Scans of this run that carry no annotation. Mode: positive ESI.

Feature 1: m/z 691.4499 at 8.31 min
159.081, 123
177.091, 170
187.074, 142
205.086, 999
206.091, 139
223.097, 193
233.080, 342
251.091, 981
252.094, 178
269.101, 227
325.162, 160
519.291, 218
631.415, 258
688.473, 143

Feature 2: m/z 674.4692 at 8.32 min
205.086, 339
250.143, 569
293.170, 859
294.133, 999
294.172, 339
295.136, 599
305.164, 343
322.209, 332
335.216, 709
391.287, 554
421.251, 927
477.319, 524
671.447, 434
671.950, 430

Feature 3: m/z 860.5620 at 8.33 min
268.161, 441
285.119, 446
286.175, 414
296.161, 579
314.174, 898
315.180, 553
321.135, 399
342.173, 420
360.177, 569
628.380, 606
688.396, 500
798.515, 409
800.511, 574
801.523, 999

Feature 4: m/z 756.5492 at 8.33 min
256.134, 193
274.142, 144
292.144, 174
306.156, 156
306.205, 160
320.153, 430
321.153, 221
360.138, 162
472.262, 515
584.385, 308
691.444, 203
696.511, 205
712.370, 193
756.538, 999

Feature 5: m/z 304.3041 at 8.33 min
68.081, 169
91.055, 362
128.951, 243
145.094, 201
147.040, 173
173.112, 201
175.065, 230
196.967, 160
199.121, 160
211.118, 173
212.145, 181
212.236, 999
216.065, 222
288.224, 214

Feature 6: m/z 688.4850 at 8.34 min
159.081, 180
187.076, 288
205.085, 402
215.069, 117
223.098, 175
233.080, 375
251.091, 999
269.101, 354
459.272, 121
516.328, 97
519.290, 126
631.417, 396
632.421, 142
686.459, 143

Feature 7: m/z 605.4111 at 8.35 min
105.072, 378
133.100, 369
190.126, 513
207.143, 450
217.126, 329
225.078, 374
258.149, 342
276.156, 590
304.149, 630
322.163, 999
381.161, 347
434.295, 581
493.275, 711
495.277, 860

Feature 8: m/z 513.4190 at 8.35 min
118.080, 835
121.098, 708
151.113, 763
158.958, 727
174.066, 981
175.954, 781
178.112, 781
196.175, 708
215.832, 690
224.869, 745
263.794, 763
299.224, 690
361.185, 799
470.505, 999

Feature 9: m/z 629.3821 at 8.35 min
259.102, 101
281.137, 105
334.883, 123
361.174, 110
361.843, 99
366.119, 167
370.174, 97
432.237, 169
583.451, 149
625.753, 97
626.414, 138
627.429, 165
627.461, 156
629.374, 999

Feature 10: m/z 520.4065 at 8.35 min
121.104, 101
149.060, 99
149.096, 265
190.123, 199
191.106, 370
208.131, 198
209.115, 172
219.103, 104
232.130, 205
250.142, 999
251.148, 127
278.139, 163
296.149, 251
408.274, 120

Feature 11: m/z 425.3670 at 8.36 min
144.109, 120
152.189, 128
185.121, 120
194.884, 118
265.160, 125
289.147, 120
299.214, 118
334.701, 150
351.231, 128
377.904, 209
391.267, 263
407.294, 376
408.300, 206
423.326, 999

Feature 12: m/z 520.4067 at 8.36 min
121.102, 107
149.096, 315
190.122, 175
191.106, 392
192.110, 133
208.134, 154
232.133, 170
250.143, 999
251.146, 156
278.137, 263
296.148, 302
408.277, 110
409.276, 84
520.399, 215

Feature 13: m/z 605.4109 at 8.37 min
151.076, 123
179.071, 299
197.080, 110
207.065, 191
225.075, 658
322.163, 179
381.150, 122
383.136, 110
433.256, 147
493.275, 999
494.280, 277
495.272, 186
545.379, 217
546.365, 136

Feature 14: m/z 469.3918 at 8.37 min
95.086, 931
104.976, 847
171.105, 796
222.117, 863
249.153, 796
285.191, 999
312.288, 948
340.251, 745
354.307, 779
368.343, 965
385.178, 762
453.379, 965
466.268, 779
467.340, 779

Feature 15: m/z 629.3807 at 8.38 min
149.097, 81
385.162, 103
431.255, 105
432.232, 245
433.239, 81
500.374, 118
516.360, 127
544.361, 82
583.442, 106
583.889, 81
605.707, 85
626.427, 99
627.434, 135
629.373, 999

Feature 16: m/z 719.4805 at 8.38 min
149.063, 162
307.083, 151
421.148, 303
495.222, 175
548.335, 187
549.330, 282
607.339, 239
646.402, 177
657.083, 144
673.360, 134
715.785, 149
717.443, 277
717.517, 146
719.472, 999

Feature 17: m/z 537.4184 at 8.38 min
123.076, 637
129.987, 739
133.983, 695
256.160, 767
287.228, 666
330.802, 941
362.154, 666
371.157, 666
411.240, 753
472.707, 999
476.288, 651
533.366, 666
534.838, 695
535.365, 941

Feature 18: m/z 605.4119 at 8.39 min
151.075, 353
161.058, 134
179.071, 628
180.074, 109
197.081, 299
207.066, 208
225.076, 598
226.079, 133
321.129, 141
381.153, 219
433.255, 118
493.277, 999
494.281, 224
545.382, 241

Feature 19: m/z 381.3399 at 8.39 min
129.996, 222
142.959, 222
150.090, 245
155.083, 199
159.119, 245
171.117, 217
177.070, 213
212.137, 240
217.056, 240
251.111, 194
278.183, 227
298.306, 190
351.194, 185
381.335, 999

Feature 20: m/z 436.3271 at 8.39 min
337.197, 198
351.218, 326
352.220, 141
364.231, 265
365.235, 353
366.230, 134
378.244, 196
379.249, 161
380.258, 999
381.263, 334
406.272, 482
408.290, 136
420.291, 679
421.296, 356

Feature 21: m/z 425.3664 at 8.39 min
160.097, 88
275.279, 85
309.194, 90
349.211, 94
349.264, 94
364.134, 85
377.244, 140
391.266, 123
407.290, 448
408.301, 203
409.288, 104
423.213, 83
423.325, 999
423.515, 106

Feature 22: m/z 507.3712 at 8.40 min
137.056, 148
219.172, 131
219.213, 177
242.962, 137
268.036, 168
282.104, 134
327.145, 146
328.107, 140
379.159, 137
393.218, 208
394.221, 134
395.242, 442
505.334, 597
507.364, 999

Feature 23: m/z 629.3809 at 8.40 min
109.103, 329
179.070, 335
207.072, 639
225.071, 525
331.215, 341
404.227, 310
431.763, 310
432.233, 999
500.360, 373
516.369, 367
544.359, 360
582.270, 348
627.442, 550
627.507, 392

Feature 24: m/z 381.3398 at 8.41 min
113.021, 418
196.108, 449
200.075, 347
217.129, 347
249.238, 449
257.095, 367
267.167, 500
273.035, 418
282.181, 540
315.172, 347
318.996, 428
366.314, 347
378.276, 438
381.342, 999

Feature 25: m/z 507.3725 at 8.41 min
107.089, 222
116.108, 192
252.175, 176
273.170, 176
285.215, 214
311.989, 169
329.305, 199
341.265, 218
380.051, 195
396.241, 270
470.403, 169
491.356, 169
505.334, 999
507.365, 901

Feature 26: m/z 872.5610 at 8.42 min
280.169, 371
308.163, 278
326.174, 999
327.176, 242
344.185, 524
345.187, 264
372.186, 325
390.192, 298
605.406, 314
640.391, 237
692.483, 271
752.514, 393
812.530, 287
813.535, 656

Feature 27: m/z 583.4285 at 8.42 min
105.070, 131
133.066, 396
135.044, 130
151.077, 365
161.059, 679
163.075, 134
179.070, 528
180.073, 150
189.054, 192
197.082, 143
207.065, 740
208.063, 96
225.075, 999
226.074, 216

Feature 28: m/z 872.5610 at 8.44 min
280.171, 368
308.164, 519
326.176, 701
344.186, 525
345.180, 422
354.167, 398
372.177, 398
390.193, 840
605.387, 386
700.417, 386
752.503, 477
753.505, 412
812.530, 999
813.541, 492

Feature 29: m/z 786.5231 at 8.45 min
226.157, 522
254.150, 852
272.165, 999
282.151, 863
300.159, 994
318.170, 725
319.176, 605
346.164, 885
347.166, 508
554.343, 800
614.366, 502
726.491, 780
727.502, 705
728.525, 424

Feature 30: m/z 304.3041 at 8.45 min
91.054, 398
116.874, 172
133.100, 212
147.045, 190
166.073, 195
185.115, 212
190.090, 172
212.237, 999
246.184, 177
261.138, 212
262.120, 300
272.102, 217
288.150, 221
289.273, 177

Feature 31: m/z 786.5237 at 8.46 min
254.155, 186
273.148, 103
282.148, 155
300.159, 329
318.169, 123
328.155, 101
346.164, 263
554.342, 144
614.365, 137
615.368, 91
666.468, 119
726.494, 151
727.504, 124
786.515, 999

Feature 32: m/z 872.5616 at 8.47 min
280.167, 114
326.175, 308
344.183, 196
345.183, 122
354.171, 111
372.183, 276
390.193, 295
528.261, 115
640.391, 120
700.388, 128
812.524, 307
813.551, 276
814.515, 120
872.549, 999

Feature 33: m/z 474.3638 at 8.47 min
92.879, 122
143.071, 148
158.097, 251
159.094, 118
160.112, 901
222.113, 314
232.093, 161
236.954, 131
288.232, 999
289.235, 273
316.227, 578
317.228, 314
362.230, 680
363.228, 384

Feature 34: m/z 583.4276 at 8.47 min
105.070, 281
124.012, 207
124.136, 229
137.060, 363
150.103, 222
151.079, 207
179.068, 414
207.066, 999
225.076, 836
226.092, 200
236.126, 488
274.135, 211
497.282, 259
581.365, 278

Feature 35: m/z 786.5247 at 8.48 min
254.154, 879
272.165, 534
282.150, 674
300.160, 999
318.171, 534
328.154, 427
346.165, 891
442.220, 298
554.346, 515
614.366, 417
615.370, 231
666.470, 287
726.488, 472
727.500, 248

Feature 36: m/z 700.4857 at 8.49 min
228.139, 205
246.148, 240
256.135, 569
274.145, 210
275.142, 178
292.155, 195
302.141, 188
320.149, 999
416.201, 257
528.327, 389
529.335, 253
588.352, 315
640.455, 441
641.453, 175

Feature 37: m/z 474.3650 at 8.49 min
129.067, 247
158.096, 362
160.111, 811
161.116, 261
222.107, 454
250.111, 999
288.233, 802
289.244, 550
307.114, 243
316.221, 266
318.243, 247
362.228, 518
471.334, 408
472.331, 284

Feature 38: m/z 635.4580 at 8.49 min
108.084, 195
116.110, 167
122.097, 839
199.116, 205
226.959, 208
236.170, 182
394.191, 227
521.298, 288
522.307, 195
523.322, 704
524.324, 269
632.162, 195
632.455, 182
633.434, 999

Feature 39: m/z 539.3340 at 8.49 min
185.194, 71
210.113, 65
282.271, 69
385.156, 90
401.375, 66
441.213, 332
442.228, 106
443.262, 77
495.339, 76
497.279, 999
498.280, 307
499.299, 66
537.354, 81
539.336, 101

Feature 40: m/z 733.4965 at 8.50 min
233.080, 263
234.085, 233
279.083, 478
409.197, 230
449.217, 923
450.221, 352
561.339, 999
562.340, 319
604.444, 257
621.361, 414
673.471, 319
674.469, 245
730.519, 254
731.514, 267

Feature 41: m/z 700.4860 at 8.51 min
228.137, 455
246.149, 522
256.134, 723
274.143, 821
302.139, 478
320.149, 999
321.152, 267
416.205, 594
417.206, 273
528.330, 908
529.331, 301
588.347, 302
640.451, 608
641.456, 280

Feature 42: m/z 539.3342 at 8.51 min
149.133, 61
179.102, 47
192.184, 47
264.212, 56
299.048, 50
395.309, 56
441.211, 250
442.220, 85
497.276, 999
497.384, 58
498.277, 333
499.287, 101
537.338, 81
537.410, 52

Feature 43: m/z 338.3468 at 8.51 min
97.069, 614
100.080, 583
105.040, 583
107.088, 999
114.087, 572
121.105, 583
135.114, 531
139.115, 500
184.128, 479
207.215, 479
212.990, 510
224.128, 489
227.026, 500
233.252, 510

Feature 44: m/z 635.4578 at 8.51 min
122.097, 754
226.952, 335
240.962, 175
386.808, 169
409.198, 314
497.260, 229
505.330, 169
520.945, 181
521.300, 549
523.317, 202
524.328, 332
591.362, 187
633.430, 999
633.916, 229

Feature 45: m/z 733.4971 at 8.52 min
189.088, 392
261.068, 278
262.082, 281
279.088, 900
432.213, 239
449.213, 460
561.334, 999
562.333, 578
621.342, 233
623.355, 265
672.446, 227
673.464, 361
674.466, 383
730.521, 268

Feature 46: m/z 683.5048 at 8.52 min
234.146, 187
260.137, 176
306.139, 331
318.163, 162
335.222, 363
336.216, 166
402.187, 261
407.239, 217
430.288, 183
519.364, 999
520.363, 435
626.429, 204
680.470, 259
681.465, 213

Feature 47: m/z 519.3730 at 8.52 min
163.146, 144
165.097, 104
251.042, 428
253.182, 137
295.112, 157
296.140, 146
307.107, 162
308.109, 148
363.174, 100
407.239, 999
408.245, 120
516.427, 109
517.373, 243
517.431, 100

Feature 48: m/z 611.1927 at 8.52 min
149.044, 376
149.062, 301
221.084, 334
222.088, 281
239.095, 379
266.997, 999
281.051, 653
285.009, 653
299.061, 376
355.067, 887
400.989, 563
402.971, 329
608.430, 306
609.431, 361

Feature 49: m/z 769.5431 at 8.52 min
150.090, 330
166.021, 293
268.760, 316
303.215, 445
317.226, 513
328.222, 302
345.216, 344
388.247, 834
401.283, 449
421.259, 839
477.324, 678
700.472, 380
709.510, 344
769.534, 999

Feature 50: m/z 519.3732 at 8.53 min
121.101, 38
251.046, 40
277.096, 66
295.113, 71
296.116, 32
307.109, 51
351.179, 38
407.237, 999
408.241, 323
409.243, 30
461.353, 30
463.296, 44
475.301, 29
517.363, 30

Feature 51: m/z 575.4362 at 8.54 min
109.063, 105
125.876, 85
250.143, 83
295.308, 85
351.175, 287
415.269, 93
453.731, 95
463.169, 90
463.304, 999
464.301, 318
536.403, 86
555.309, 86
572.435, 85
573.396, 223

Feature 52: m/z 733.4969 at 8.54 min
207.103, 350
279.089, 606
319.089, 369
337.079, 393
417.294, 322
449.218, 573
520.327, 450
561.346, 904
562.345, 454
603.372, 383
621.365, 530
622.369, 426
673.459, 999
674.470, 341

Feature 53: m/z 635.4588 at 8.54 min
139.125, 243
158.968, 169
198.154, 192
226.960, 300
248.070, 182
391.179, 186
393.182, 240
406.310, 169
409.176, 304
521.305, 233
523.314, 324
524.332, 310
632.448, 199
633.434, 999

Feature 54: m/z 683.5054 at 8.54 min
123.098, 108
288.127, 106
292.145, 108
306.136, 110
353.214, 116
407.236, 149
431.237, 123
497.262, 108
519.363, 999
520.370, 390
521.374, 131
572.370, 112
627.447, 153
680.466, 178

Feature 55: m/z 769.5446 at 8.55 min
276.127, 352
299.217, 403
303.204, 652
317.223, 500
343.199, 398
345.213, 627
388.244, 999
389.211, 392
389.252, 489
421.250, 398
700.481, 831
701.476, 377
702.477, 352
766.476, 372

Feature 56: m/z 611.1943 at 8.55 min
149.045, 240
221.046, 248
221.083, 279
222.093, 285
239.090, 240
281.048, 415
285.013, 542
299.063, 296
301.062, 243
355.068, 999
400.986, 553
416.046, 237
418.998, 234
608.420, 404

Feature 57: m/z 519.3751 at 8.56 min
181.051, 17
221.041, 15
277.106, 38
295.115, 145
296.124, 35
333.165, 18
351.180, 14
407.241, 999
408.245, 213
409.245, 21
463.305, 24
464.309, 21
517.318, 22
517.377, 46

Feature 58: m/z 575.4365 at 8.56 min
117.096, 30
182.057, 33
333.175, 43
351.086, 33
351.176, 105
352.184, 32
463.300, 298
464.305, 71
465.292, 33
465.316, 39
519.367, 34
532.847, 30
573.406, 61
575.429, 999

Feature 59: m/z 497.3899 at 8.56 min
102.943, 46
109.065, 505
125.058, 98
135.045, 117
137.060, 108
153.055, 404
181.050, 999
182.053, 146
183.059, 50
193.088, 46
343.316, 50
390.253, 76
495.335, 99
497.394, 50

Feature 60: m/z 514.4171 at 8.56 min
108.140, 49
109.066, 300
125.061, 59
135.041, 76
137.060, 191
153.054, 371
169.968, 48
181.050, 999
181.103, 49
182.052, 97
199.057, 81
295.110, 108
407.245, 160
475.346, 70

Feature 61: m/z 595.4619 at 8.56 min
190.074, 387
197.122, 359
222.120, 408
232.064, 387
248.054, 999
250.182, 345
255.154, 380
262.107, 359
313.202, 802
314.205, 345
340.354, 352
406.188, 422
518.310, 513
593.483, 436

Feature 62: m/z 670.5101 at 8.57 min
127.038, 113
129.991, 164
173.075, 156
205.143, 136
226.946, 127
272.286, 121
292.198, 115
334.132, 179
387.133, 130
446.246, 212
519.371, 154
558.366, 288
614.774, 142
670.501, 999

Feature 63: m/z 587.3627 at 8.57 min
306.128, 165
362.181, 184
407.242, 240
408.243, 133
418.250, 238
419.257, 206
474.315, 258
476.336, 131
519.367, 999
520.370, 553
521.371, 277
530.375, 147
584.500, 186
585.411, 198

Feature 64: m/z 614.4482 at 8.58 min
239.094, 103
281.057, 98
334.153, 82
335.135, 100
372.175, 184
373.193, 90
390.189, 431
391.193, 97
446.233, 87
447.272, 108
502.314, 999
503.312, 474
504.315, 107
612.401, 109

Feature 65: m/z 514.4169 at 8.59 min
85.027, 70
109.031, 135
109.064, 500
110.072, 71
113.141, 74
153.055, 142
155.078, 74
181.050, 999
182.057, 226
295.121, 63
407.232, 225
452.283, 68
473.179, 63
512.499, 80

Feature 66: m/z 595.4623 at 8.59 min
99.130, 421
119.029, 450
121.068, 383
135.081, 435
177.127, 353
185.118, 405
204.139, 781
205.132, 375
248.055, 346
313.201, 999
353.712, 413
474.400, 353
514.434, 405
554.452, 428

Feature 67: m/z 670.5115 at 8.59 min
173.083, 276
179.097, 149
334.125, 194
335.146, 146
377.235, 157
401.169, 143
445.179, 292
446.249, 390
447.257, 170
519.365, 189
558.378, 999
559.377, 199
667.458, 151
668.573, 141

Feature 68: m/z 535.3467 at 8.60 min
135.115, 716
159.119, 597
165.125, 395
166.099, 365
173.125, 388
183.144, 358
185.134, 418
219.175, 440
247.081, 380
312.788, 388
474.357, 395
532.337, 380
533.329, 537
533.380, 999

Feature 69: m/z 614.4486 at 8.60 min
193.090, 22
239.095, 29
316.112, 22
372.178, 38
390.189, 248
391.190, 49
428.244, 25
446.254, 60
447.266, 18
502.314, 563
503.314, 140
504.316, 39
558.377, 55
614.440, 999

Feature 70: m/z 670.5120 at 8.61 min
173.075, 362
334.046, 350
334.127, 368
351.209, 331
427.167, 478
446.251, 877
447.256, 392
555.737, 350
557.302, 840
558.371, 999
559.368, 466
559.380, 650
666.781, 343
667.440, 552

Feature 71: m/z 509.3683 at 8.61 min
112.106, 565
139.955, 605
219.957, 802
226.286, 684
274.797, 552
334.828, 578
354.072, 592
371.156, 592
379.046, 644
380.291, 552
397.230, 789
469.347, 644
478.201, 697
507.348, 999

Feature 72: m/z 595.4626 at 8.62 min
147.109, 270
150.092, 265
151.094, 479
183.101, 285
202.122, 647
204.137, 566
259.243, 260
276.122, 265
311.290, 403
313.192, 601
437.835, 260
592.874, 352
593.483, 382
595.456, 999

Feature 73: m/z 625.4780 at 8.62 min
154.093, 296
161.061, 574
163.076, 645
164.076, 461
179.073, 305
181.084, 358
191.068, 587
199.099, 354
207.063, 999
209.085, 296
235.060, 753
253.071, 560
622.421, 435
623.352, 502

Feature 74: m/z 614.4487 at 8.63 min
316.121, 53
334.133, 52
372.181, 93
390.189, 515
391.193, 127
392.198, 42
428.242, 116
446.250, 61
502.314, 999
503.318, 257
504.320, 67
505.321, 36
558.378, 39
612.403, 35

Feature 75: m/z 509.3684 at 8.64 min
95.115, 331
107.090, 298
117.053, 350
169.100, 279
215.166, 324
267.828, 279
275.812, 285
376.049, 292
397.240, 999
458.271, 292
460.985, 285
465.070, 298
467.320, 285
507.298, 363

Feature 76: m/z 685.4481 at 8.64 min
156.066, 101
309.134, 151
389.243, 101
474.306, 172
503.327, 172
521.446, 102
586.428, 174
614.447, 140
615.437, 106
682.466, 104
683.111, 102
683.451, 212
683.534, 110
685.441, 999

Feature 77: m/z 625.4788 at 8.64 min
135.045, 351
153.057, 448
179.070, 357
181.050, 999
182.087, 406
191.072, 515
207.060, 502
209.083, 539
235.053, 430
236.173, 339
253.066, 527
311.301, 545
623.420, 715
623.518, 369

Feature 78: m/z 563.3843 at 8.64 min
133.993, 141
151.087, 129
158.959, 117
184.890, 173
189.118, 117
201.022, 124
252.871, 117
255.053, 112
281.299, 117
505.790, 146
521.360, 129
561.360, 297
561.400, 144
563.378, 999

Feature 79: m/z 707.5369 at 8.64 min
122.097, 999
123.101, 134
233.076, 125
268.125, 105
279.082, 170
297.094, 115
362.194, 208
418.258, 248
474.308, 478
475.321, 204
530.377, 169
586.454, 122
594.410, 106
705.477, 146

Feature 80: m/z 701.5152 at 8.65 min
200.144, 323
228.140, 419
274.144, 551
303.176, 361
320.150, 319
321.148, 319
418.245, 357
432.250, 336
459.316, 999
460.305, 659
475.323, 410
589.382, 755
590.382, 361
640.441, 419

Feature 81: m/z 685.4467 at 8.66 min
278.147, 536
291.131, 482
309.138, 536
326.997, 472
345.214, 463
365.727, 491
471.094, 518
519.358, 799
577.329, 999
626.408, 454
643.042, 482
645.371, 472
648.345, 509
683.445, 881

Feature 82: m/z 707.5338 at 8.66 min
122.096, 999
123.098, 144
279.083, 167
362.190, 271
418.239, 182
419.250, 142
474.315, 262
475.314, 124
529.654, 122
530.373, 180
586.442, 206
704.507, 130
705.461, 159
705.538, 177

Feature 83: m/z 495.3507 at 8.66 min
119.088, 196
121.101, 192
158.959, 192
187.130, 266
208.889, 218
225.183, 288
226.130, 188
235.062, 249
249.276, 205
319.782, 236
383.216, 999
384.215, 349
493.305, 310
495.350, 934

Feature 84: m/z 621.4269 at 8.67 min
181.051, 282
242.959, 213
315.062, 187
317.050, 223
335.064, 321
507.297, 419
508.293, 524
511.254, 187
523.214, 193
560.405, 200
562.429, 193
563.372, 187
618.310, 374
619.417, 999

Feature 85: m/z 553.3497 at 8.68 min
122.100, 102
157.092, 109
199.113, 105
357.179, 127
441.211, 356
468.402, 100
495.334, 102
497.278, 999
498.284, 950
499.283, 191
511.297, 107
551.346, 222
551.376, 145
551.433, 113

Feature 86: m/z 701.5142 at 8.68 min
200.140, 635
256.133, 925
274.142, 597
302.141, 765
319.123, 588
320.140, 868
347.202, 999
459.319, 756
460.327, 831
474.308, 719
479.261, 700
587.429, 635
589.390, 794
640.454, 644

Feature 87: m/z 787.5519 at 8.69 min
109.070, 195
300.158, 473
305.145, 321
346.160, 238
552.339, 238
574.334, 232
593.415, 351
641.423, 195
675.423, 357
705.533, 255
728.515, 248
785.182, 245
785.545, 304
787.541, 999

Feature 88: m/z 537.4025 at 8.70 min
107.087, 632
129.984, 537
180.102, 346
184.934, 340
190.041, 387
197.980, 367
220.181, 340
287.154, 353
336.807, 401
363.212, 374
369.207, 999
378.297, 483
379.304, 503
534.374, 490

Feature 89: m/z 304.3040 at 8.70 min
91.053, 166
107.075, 124
119.068, 146
119.088, 137
158.092, 117
159.114, 160
212.238, 999
222.957, 153
224.956, 133
260.167, 146
262.126, 160
273.130, 179
275.157, 264
302.182, 137

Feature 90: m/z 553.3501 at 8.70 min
129.987, 532
207.032, 223
309.113, 299
355.166, 233
386.151, 244
441.208, 331
442.229, 271
443.211, 233
496.726, 261
497.276, 999
498.283, 500
551.373, 505
551.426, 820
551.625, 315

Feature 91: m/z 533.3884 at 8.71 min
119.097, 515
129.991, 546
130.068, 525
135.084, 525
137.139, 556
180.105, 876
218.124, 505
220.169, 999
280.172, 515
342.089, 556
369.206, 659
394.242, 515
503.518, 536
531.369, 680

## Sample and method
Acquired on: maXis
Preparation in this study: Stock compounds (10 mM DMSO) pooled per row into methanol, diluted to 10 µM; Kinetex C18 column, 7 min water-acetonitrile gradient with 0.1% formic acid; Bruker maXis qTOF, positive ESI, data-dependent MS/MS.
This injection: run type: standard; extract: methanol; dose: 10 µM
Study: NIH Pharmacologically Active Library
